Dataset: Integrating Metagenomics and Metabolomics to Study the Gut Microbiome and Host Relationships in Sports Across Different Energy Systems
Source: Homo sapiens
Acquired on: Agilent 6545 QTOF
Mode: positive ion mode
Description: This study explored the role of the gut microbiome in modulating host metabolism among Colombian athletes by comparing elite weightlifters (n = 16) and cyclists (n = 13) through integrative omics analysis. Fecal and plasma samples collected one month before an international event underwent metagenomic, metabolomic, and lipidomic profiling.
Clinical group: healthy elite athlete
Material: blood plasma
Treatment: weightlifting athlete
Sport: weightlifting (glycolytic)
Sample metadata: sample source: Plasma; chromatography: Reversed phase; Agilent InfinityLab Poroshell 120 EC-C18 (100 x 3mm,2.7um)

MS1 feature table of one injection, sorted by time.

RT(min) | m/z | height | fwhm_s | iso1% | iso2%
17.17 | 383.331 | 2.3e3 | 13 | - | -
17.17 | 863.791 | 2.3e3 | 30 | - | -
17.17 | 541.460 | 2.2e3 | 12 | - | -
17.17 | 139.112 | 2.1e3 | 11 | - | -
17.19 | 565.404 | 7.3e3 | 6 | - | -
17.19 | 564.398 | 4.9e3 | 6 | - | -
17.19 | 823.547 | 4.4e3 | 6 | - | -
17.19 | 535.378 | 4.2e3 | 7 | - | -
17.19 | 896.453 | 4.0e3 | 31 | - | -
17.19 | 575.501 | 3.5e3 | 26 | - | -
17.19 | 600.469 | 3.2e3 | 46 | - | -
17.19 | 822.756 | 3.1e3 | 70 | - | -
17.19 | 728.526 | 2.8e3 | 12 | - | -
17.19 | 755.544 | 2.6e3 | 20 | - | -
17.19 | 748.533 | 2.5e3 | 10 | - | -
17.19 | 849.554 | 2.3e3 | 11 | - | -
17.21 | 613.443 | 3.9e3 | 9 | - | -
17.21 | 767.656 | 2.8e3 | 26 | - | -
17.21 | 878.702 | 2.5e3 | 20 | - | -
17.22 | 621.771 | 4.3e3 | 4 | - | -
17.22 | 586.453 | 4.1e3 | 51 | - | -
17.22 | 1081.308 | 2.6e3 | 48 | - | -
17.22 | 728.637 | 2.1e3 | 11 | - | -
17.24 | 537.536 | 6.9e3 | 20 | 41 | -
17.24 | 271.320 | 4.0e3 | 101 | - | -
17.24 | 614.534 | 3.3e3 | 4 | - | -
17.24 | 774.655 | 2.5e3 | 9 | - | -
17.24 | 849.775 | 2.2e3 | 14 | - | -
17.26 | 607.096 | 6.5e3 | 5 | 94 | -
17.26 | 630.480 | 3.8e3 | 151 | - | -
17.26 | 804.607 | 3.6e3 | 8 | - | -
17.26 | 718.534 | 3.4e3 | 245 | - | -
17.26 | 855.704 | 2.9e3 | 160 | - | -
17.26 | 932.507 | 2.7e3 | 37 | - | -
17.26 | 559.516 | 2.5e3 | 20 | - | -
17.26 | 119.086 | 2.5e3 | 22 | - | -
17.26 | 924.689 | 2.2e3 | 12 | - | -
17.26 | 894.670 | 2.1e3 | 6 | - | -
17.27 | 563.468 | 8.7e3 | 17 | - | -
17.27 | 908.508 | 8.0e3 | 20 | 58 | -
17.27 | 1059.291 | 5.2e3 | 55 | - | -
17.27 | 691.567 | 5.1e3 | 35 | - | -
17.27 | 900.802 | 4.3e3 | 41 | - | -
17.27 | 727.627 | 3.4e3 | 107 | - | -
17.27 | 776.609 | 3.2e3 | 25 | - | -
17.27 | 563.499 | 2.3e3 | 23 | - | -
17.29 | 573.452 | 5.8e3 | 10 | - | -
17.29 | 502.374 | 3.9e3 | 146 | - | -
17.29 | 263.238 | 3.6e3 | 19 | - | -
17.29 | 726.556 | 3.0e3 | 18 | - | -
17.29 | 801.622 | 2.1e3 | 15 | - | -
17.29 | 69.070 | 1.9e3 | 7 | - | -
17.31 | 855.575 | 7.9e3 | 20 | - | -
17.31 | 592.422 | 7.5e3 | 5 | 82 | -
17.31 | 451.377 | 5.1e3 | 4 | - | -
17.31 | 595.434 | 3.7e3 | 7 | - | -
17.31 | 732.586 | 3.3e3 | 5 | - | -
17.31 | 829.687 | 2.4e3 | 20 | - | -
17.31 | 968.717 | 2.3e3 | 12 | - | -
17.32 | 910.350 | 3.7e3 | 15 | - | -
17.32 | 854.625 | 3.4e3 | 13 | - | -
17.32 | 454.374 | 3.3e3 | 141 | - | -
17.32 | 564.471 | 3.3e3 | 25 | - | -
17.32 | 950.480 | 3.1e3 | 35 | - | -
17.32 | 699.597 | 2.5e3 | 54 | - | -
17.32 | 857.718 | 2.1e3 | 33 | - | -
17.32 | 868.513 | 1.9e3 | 18 | - | -
17.34 | 771.642 | 3.7e3 | 8 | - | -
17.34 | 854.655 | 3.0e3 | 12 | 61 | -
17.36 | 93.034 | 9.6e3 | 4 | - | -
17.36 | 279.160 | 8.8e3 | 6 | - | -
17.36 | 121.040 | 8.2e3 | 6 | - | -
17.36 | 577.746 | 8.0e3 | 4 | 112 | -
17.36 | 610.504 | 6.8e3 | 4 | - | -
17.36 | 857.597 | 6.2e3 | 6 | 82 | -
17.36 | 561.488 | 5.8e3 | 43 | - | -
17.36 | 948.468 | 5.2e3 | 36 | - | -
17.36 | 71.086 | 4.8e3 | 16 | - | -
17.36 | 601.481 | 4.8e3 | 14 | - | -
17.36 | 909.680 | 3.6e3 | 39 | - | -
17.36 | 728.560 | 2.8e3 | 5 | - | -
17.36 | 876.712 | 1.9e3 | 7 | - | -
17.37 | 615.460 | 8.9e3 | 22 | - | -
17.37 | 757.618 | 4.6e3 | 11 | - | -
17.37 | 664.626 | 4.1e3 | 17 | - | -
17.37 | 861.514 | 2.7e3 | 19 | - | -
17.37 | 895.339 | 2.5e3 | 21 | - | -
17.37 | 778.692 | 2.5e3 | 29 | - | -
17.37 | 848.650 | 2.5e3 | 54 | - | -
17.37 | 823.759 | 2.3e3 | 12 | - | -
17.37 | 212.238 | 2.0e3 | 16 | - | -
17.37 | 304.334 | 1.8e3 | 12 | - | -
17.39 | 563.069 | 1.0e4 | 6 | 97 | -
17.39 | 888.803 | 7.0e3 | 45 | 65 | -
17.39 | 836.091 | 6.3e3 | 5 | - | -
17.39 | 516.424 | 6.0e3 | 12 | - | -
17.39 | 253.254 | 4.7e3 | 5 | - | -
17.39 | 549.452 | 2.9e3 | 32 | - | -
17.39 | 748.607 | 2.6e3 | 6 | - | -
17.39 | 897.454 | 2.5e3 | 8 | - | -
17.39 | 892.800 | 2.4e3 | 4 | - | -
17.39 | 835.662 | 2.4e3 | 18 | - | -
17.39 | 738.545 | 2.2e3 | 8 | - | -
17.39 | 502.520 | 2.1e3 | 16 | - | -
17.39 | 716.560 | 2.1e3 | 7 | - | -
17.41 | 393.298 | 8.1e3 | 4 | - | -
17.41 | 101.060 | 7.6e3 | 5 | - | -
17.41 | 628.376 | 7.3e3 | 27 | - | -
17.41 | 371.317 | 7.2e3 | 5 | - | -
17.41 | 111.044 | 6.0e3 | 4 | - | -
17.41 | 532.441 | 3.8e3 | 21 | - | -
17.41 | 547.432 | 2.9e3 | 6 | - | -
17.41 | 299.258 | 2.9e3 | 13 | - | -
17.41 | 571.435 | 2.6e3 | 24 | - | -
17.41 | 355.285 | 2.5e3 | 7 | - | -
17.41 | 983.058 | 2.4e3 | 19 | - | -
17.41 | 393.321 | 2.4e3 | 7 | - | -
17.41 | 874.785 | 2.3e3 | 19 | - | -
17.41 | 531.441 | 2.0e3 | 17 | - | -
17.41 | 800.533 | 2.0e3 | 7 | - | -
17.42 | 740.642 | 8.0e3 | 53 | - | -
17.42 | 906.493 | 7.1e3 | 44 | - | -
17.42 | 601.527 | 5.2e3 | 12 | - | -
17.42 | 883.496 | 5.1e3 | 44 | - | -
17.42 | 699.258 | 5.1e3 | 42 | - | -
17.42 | 886.526 | 2.9e3 | 20 | - | -
17.42 | 929.169 | 2.7e3 | 27 | - | -
17.42 | 901.806 | 2.6e3 | 30 | - | -
17.42 | 840.640 | 2.5e3 | 26 | - | -
17.42 | 558.460 | 2.5e3 | 7 | - | -
17.42 | 796.737 | 2.4e3 | 22 | - | -
17.42 | 740.525 | 2.3e3 | 22 | - | -
17.42 | 1046.764 | 2.1e3 | 8 | - | -
17.44 | 726.625 | 6.0e3 | 53 | - | -
17.44 | 356.071 | 4.5e3 | 49 | - | -
17.44 | 593.599 | 4.1e3 | 35 | - | -
17.44 | 915.229 | 2.8e3 | 20 | - | -
17.44 | 928.479 | 2.5e3 | 17 | - | -
17.44 | 794.721 | 2.5e3 | 18 | - | -
17.44 | 184.099 | 1.7e3 | 6 | - | -
17.46 | 798.603 | 8.1e3 | 82 | - | -
17.46 | 589.445 | 6.6e3 | 6 | - | -
17.46 | 700.255 | 4.3e3 | 52 | 57 | -
17.46 | 1060.287 | 3.9e3 | 51 | - | -
17.46 | 730.229 | 3.6e3 | 28 | - | -
17.46 | 812.732 | 2.8e3 | 14 | - | -
17.46 | 898.464 | 2.7e3 | 19 | - | -
17.46 | 931.166 | 2.6e3 | 13 | - | -
17.46 | 774.656 | 2.5e3 | 15 | - | -
17.46 | 922.472 | 2.3e3 | 13 | - | -
17.47 | 372.102 | 7.5e3 | 28 | - | -
17.47 | 698.257 | 7.2e3 | 52 | - | -
17.47 | 598.512 | 4.1e3 | 5 | - | -
17.47 | 629.380 | 3.9e3 | 25 | - | -
17.47 | 297.083 | 3.2e3 | 30 | - | -
17.47 | 949.470 | 3.1e3 | 41 | - | -
17.47 | 185.078 | 2.7e3 | 9 | - | -
17.47 | 562.492 | 2.5e3 | 16 | - | -
17.47 | 876.802 | 2.5e3 | 25 | - | -
17.47 | 764.676 | 2.3e3 | 30 | - | -
17.47 | 1003.239 | 2.0e3 | 11 | - | -
17.49 | 533.718 | 9.8e3 | 5 | 93 | -
17.49 | 1057.297 | 8.9e3 | 54 | 89 | -
17.49 | 545.419 | 5.4e3 | 8 | - | -
17.49 | 729.230 | 4.1e3 | 29 | - | -
17.49 | 848.771 | 3.7e3 | 42 | - | -
17.49 | 862.787 | 3.5e3 | 51 | - | -
17.49 | 357.068 | 2.8e3 | 46 | - | -
17.49 | 371.137 | 2.1e3 | 10 | - | -
17.50 | 515.414 | 6.0e3 | 17 | - | -
17.50 | 537.396 | 5.4e3 | 14 | - | -
17.50 | 728.230 | 5.2e3 | 24 | - | -
17.50 | 741.645 | 4.6e3 | 50 | - | -
17.50 | 155.070 | 3.2e3 | 17 | - | -
17.50 | 850.785 | 2.9e3 | 43 | - | -
17.50 | 752.640 | 2.7e3 | 56 | - | -
17.50 | 894.669 | 2.7e3 | 22 | - | -
17.50 | 283.264 | 2.1e3 | 9 | - | -
17.50 | 665.628 | 2.1e3 | 13 | - | -
17.50 | 430.090 | 2.0e3 | 17 | - | -
17.52 | 776.233 | 1.0e4 | 6 | 74 | 64
17.52 | 100.076 | 9.9e3 | 5 | - | -
17.52 | 109.101 | 9.8e3 | 7 | - | -
17.52 | 149.046 | 8.6e3 | 10 | - | -
17.52 | 1000.789 | 7.8e3 | 6 | 71 | -
17.52 | 83.086 | 6.7e3 | 5 | - | -
17.52 | 111.081 | 6.6e3 | 4 | - | -
17.52 | 163.149 | 6.5e3 | 5 | - | -
17.52 | 125.096 | 6.1e3 | 6 | - | -
17.52 | 95.086 | 5.8e3 | 7 | - | -
17.52 | 97.065 | 5.4e3 | 4 | - | -
17.52 | 431.353 | 5.0e3 | 8 | - | -
17.52 | 81.070 | 4.4e3 | 10 | - | -
17.52 | 137.133 | 2.8e3 | 4 | - | -
17.52 | 679.432 | 2.2e3 | 11 | - | -
17.52 | 1002.285 | 1.9e3 | 9 | - | -
17.54 | 111.117 | 9.2e3 | 5 | - | -
17.54 | 139.112 | 7.7e3 | 5 | - | -
17.54 | 123.117 | 7.6e3 | 5 | - | -
17.54 | 57.070 | 7.2e3 | 7 | - | -
